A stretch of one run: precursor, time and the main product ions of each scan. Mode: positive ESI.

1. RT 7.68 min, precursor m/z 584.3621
[279.2337, 3%]  [379.2464, 2%]  [493.2745, 3%]  [495.2787, 4%]  [513.2827, 2%]  [531.3011, 6%]  [543.3370, 15%]  [544.3401, 5%]
[559.2916, 3%]  [560.3028, 2%]  [561.2620, 2%]  [561.3462, 100%]  [562.3491, 38%]  [563.3458, 9%]  [565.3276, 3%]  [579.3581, 20%]
[580.3609, 8%]

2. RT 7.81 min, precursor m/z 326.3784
[186.2229, 23%]  [326.3785, 100%]

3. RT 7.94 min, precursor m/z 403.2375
[173.0852, 17%]  [174.0913, 52%]  [176.1033, 11%]  [187.1000, 17%]  [188.1068, 100%]  [189.1130, 15%]  [198.0941, 12%]  [202.1220, 34%]
[213.1160, 33%]  [216.1373, 20%]  [228.1387, 62%]  [332.1495, 13%]  [333.1579, 17%]  [345.1613, 18%]  [347.1737, 25%]  [359.1780, 19%]
[373.1915, 91%]  [374.1935, 15%]  [387.2086, 34%]  [388.2158, 34%]  [389.2231, 11%]  [403.2374, 60%]

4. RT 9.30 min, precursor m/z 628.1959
[149.0468, 7%]  [207.0305, 9%]  [223.0633, 58%]  [224.0648, 11%]  [225.0444, 21%]  [266.9997, 11%]  [281.0517, 21%]  [285.0106, 40%]
[286.0096, 9%]  [287.0104, 7%]  [297.0828, 9%]  [299.0627, 46%]  [300.0624, 13%]  [341.0160, 13%]  [355.0703, 100%]  [356.0692, 32%]
[357.0684, 15%]  [359.0294, 21%]  [360.0309, 11%]  [371.1000, 24%]  [372.1013, 8%]  [429.0909, 9%]

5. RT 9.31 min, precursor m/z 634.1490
[223.0635, 12%]  [224.0647, 17%]  [225.0600, 15%]  [226.9526, 9%]  [285.0062, 9%]  [299.0621, 8%]  [301.0605, 15%]  [356.0742, 11%]
[357.0757, 24%]  [358.0691, 18%]  [359.0311, 8%]  [359.0612, 10%]  [372.0990, 12%]  [631.4376, 11%]  [632.4100, 10%]  [634.1495, 100%]

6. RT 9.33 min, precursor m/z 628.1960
[73.0488, 11%]  [149.0442, 10%]  [207.0339, 7%]  [223.0636, 54%]  [224.0649, 12%]  [225.0423, 13%]  [266.9990, 8%]  [281.0510, 15%]
[285.0103, 32%]  [286.0117, 11%]  [297.0835, 10%]  [299.0609, 34%]  [341.0207, 13%]  [355.0698, 100%]  [356.0715, 36%]  [357.0698, 21%]
[359.0316, 13%]  [360.0240, 7%]  [371.1020, 23%]  [372.1014, 8%]  [373.0854, 9%]  [429.0882, 13%]

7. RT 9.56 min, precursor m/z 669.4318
[87.0458, 15%]  [646.4264, 4%]  [646.9307, 5%]  [669.4307, 100%]

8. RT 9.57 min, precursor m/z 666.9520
[87.0455, 100%]  [261.1726, 31%]  [646.4224, 24%]  [646.9319, 42%]

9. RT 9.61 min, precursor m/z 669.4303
[87.0442, 17%]  [560.1849, 5%]  [646.4321, 6%]  [646.9324, 4%]  [669.4310, 100%]

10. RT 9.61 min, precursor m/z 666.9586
[87.0436, 100%]  [203.1294, 62%]  [646.4340, 54%]  [646.9236, 45%]

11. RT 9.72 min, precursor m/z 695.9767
[87.0442, 100%]  [203.1255, 17%]

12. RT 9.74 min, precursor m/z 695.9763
[87.0447, 100%]  [203.1272, 31%]  [675.4457, 36%]  [676.4523, 27%]

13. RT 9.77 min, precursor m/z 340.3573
[88.0769, 13%]  [340.3560, 100%]

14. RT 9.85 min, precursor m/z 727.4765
[87.0447, 21%]  [724.8198, 5%]  [725.1609, 8%]  [727.4736, 100%]

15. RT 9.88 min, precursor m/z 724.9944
[87.0445, 100%]  [145.0895, 27%]  [184.8895, 17%]  [200.1234, 17%]  [203.1272, 41%]  [261.1684, 26%]  [417.2451, 18%]

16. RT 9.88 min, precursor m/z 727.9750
[87.0448, 18%]  [184.8881, 4%]  [203.1293, 4%]  [417.2487, 6%]  [704.4689, 9%]  [704.9801, 5%]  [724.8134, 4%]  [725.1503, 6%]
[725.4883, 6%]  [727.9761, 100%]

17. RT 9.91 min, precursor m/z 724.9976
[87.0449, 100%]  [117.0918, 23%]  [203.1268, 41%]  [261.1709, 29%]  [704.9748, 33%]

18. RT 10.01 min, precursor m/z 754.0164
[87.0448, 100%]  [200.1183, 52%]  [733.4938, 43%]

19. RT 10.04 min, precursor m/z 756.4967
[87.0446, 30%]  [145.0882, 4%]  [200.1220, 4%]  [203.1272, 7%]  [261.1711, 4%]  [341.1906, 3%]  [417.2396, 3%]  [733.4874, 5%]
[734.0024, 3%]  [756.4949, 100%]

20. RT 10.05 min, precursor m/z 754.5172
[87.0440, 100%]  [145.0880, 21%]  [733.5006, 15%]

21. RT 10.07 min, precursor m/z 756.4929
[87.0457, 17%]  [203.1261, 5%]  [733.4973, 3%]  [734.4838, 3%]  [756.4907, 100%]

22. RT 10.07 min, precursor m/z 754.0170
[87.0460, 100%]  [101.0975, 15%]  [203.1287, 16%]  [261.1757, 16%]  [733.4927, 25%]  [733.9954, 18%]

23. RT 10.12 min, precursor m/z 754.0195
[87.0452, 100%]  [117.0913, 39%]  [733.4893, 37%]  [754.0146, 29%]

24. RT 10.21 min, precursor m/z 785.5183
[87.0454, 25%]  [200.1219, 4%]  [203.1255, 6%]  [261.1706, 4%]  [782.8622, 3%]  [785.5161, 100%]

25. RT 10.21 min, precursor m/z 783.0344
[87.0445, 100%]  [145.0851, 18%]  [175.1341, 17%]  [200.1208, 18%]  [203.1266, 26%]  [258.1642, 23%]  [707.4505, 14%]  [783.0347, 16%]

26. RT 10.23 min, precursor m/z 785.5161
[81.0333, 3%]  [87.0450, 21%]  [200.1219, 3%]  [203.1324, 5%]  [255.1588, 2%]  [261.1715, 3%]  [707.4577, 2%]  [762.5038, 3%]
[763.0172, 2%]  [783.1954, 2%]  [785.5183, 100%]

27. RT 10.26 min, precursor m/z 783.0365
[87.0449, 100%]  [145.0847, 18%]  [200.1279, 21%]  [203.1265, 19%]  [261.1696, 20%]  [355.0688, 16%]  [357.0644, 32%]  [781.1870, 78%]

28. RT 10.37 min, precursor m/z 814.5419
[87.0449, 25%]  [200.1234, 6%]  [203.1263, 6%]  [229.1450, 6%]  [476.2883, 3%]  [814.5367, 100%]

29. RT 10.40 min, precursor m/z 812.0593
[87.0452, 100%]  [200.1204, 32%]  [203.1310, 58%]  [229.1438, 32%]  [261.1690, 47%]

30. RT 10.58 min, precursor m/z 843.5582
[87.0446, 12%]  [841.0776, 4%]  [841.5743, 7%]  [843.5609, 100%]

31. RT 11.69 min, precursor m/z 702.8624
[158.9646, 21%]  [226.9523, 100%]  [294.9374, 8%]  [362.9239, 13%]  [699.4542, 6%]

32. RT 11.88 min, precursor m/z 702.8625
[90.9771, 6%]  [158.9647, 27%]  [162.9955, 4%]  [226.9518, 100%]  [265.9614, 4%]  [294.9384, 5%]  [362.9281, 14%]  [430.9190, 5%]
[701.1349, 3%]

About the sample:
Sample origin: Mus musculus
MS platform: maXis
Preparation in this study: C18 reversed-phase UHPLC, Bruker maXis Impact QTOF, positive polarity LC-MS/MS.
Study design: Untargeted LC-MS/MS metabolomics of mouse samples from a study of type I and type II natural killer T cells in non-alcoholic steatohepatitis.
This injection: method: C18 reversed-phase UHPLC, positive mode, maXis Impact
Title: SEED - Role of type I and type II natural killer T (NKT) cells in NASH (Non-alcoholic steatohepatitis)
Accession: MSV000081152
